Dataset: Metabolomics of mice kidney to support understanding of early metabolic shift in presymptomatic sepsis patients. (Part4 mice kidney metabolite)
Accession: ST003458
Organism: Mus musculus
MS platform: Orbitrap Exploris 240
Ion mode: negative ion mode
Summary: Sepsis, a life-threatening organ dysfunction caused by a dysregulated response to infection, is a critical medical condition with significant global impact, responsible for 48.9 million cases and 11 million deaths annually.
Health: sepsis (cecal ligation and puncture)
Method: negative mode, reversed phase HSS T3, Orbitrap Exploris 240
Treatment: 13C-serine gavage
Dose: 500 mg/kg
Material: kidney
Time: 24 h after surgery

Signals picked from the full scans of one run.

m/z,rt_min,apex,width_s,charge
530.283,6.22,5.9e5,3,-
259.130,6.22,4.1e5,3,-
666.347,6.22,3.9e5,2,-
400.220,6.22,3.7e5,3,1
463.216,6.22,3.2e5,3,-
364.036,6.22,3.2e5,3,-
316.152,6.22,2.4e5,5,-
581.294,6.22,2.3e5,3,-
386.155,6.22,2.0e5,3,-
770.852,6.22,1.8e5,3,2
444.211,6.22,1.6e5,4,-
274.986,6.22,1.5e5,3,-
446.227,6.22,1.2e5,3,-
690.903,6.22,1.0e5,3,-
459.203,6.22,8.9e4,3,-
392.183,6.23,5.8e5,3,-
582.362,6.23,5.0e5,3,-
429.160,6.23,4.8e5,3,-
641.399,6.23,4.5e5,3,1
351.144,6.23,4.2e5,3,-
445.230,6.23,3.8e5,3,-
470.226,6.23,3.7e5,3,-
315.168,6.23,3.4e5,3,-
388.173,6.23,2.6e5,3,-
653.353,6.23,2.4e5,3,-
360.178,6.23,2.4e5,5,-
623.342,6.23,1.5e5,5,-
387.225,6.24,6.6e5,3,1
656.299,6.24,6.0e5,3,2
450.220,6.24,5.8e5,3,1
433.230,6.24,4.2e5,2,-
551.196,6.24,2.1e5,3,-
446.208,6.24,2.1e5,3,-
373.209,6.24,1.8e5,4,-
372.133,6.24,1.8e5,3,-
418.219,6.24,1.8e5,5,-
450.149,6.24,1.7e5,3,-
443.176,6.24,1.7e5,5,-
500.199,6.24,1.4e5,5,-
365.158,6.24,9.6e4,3,-
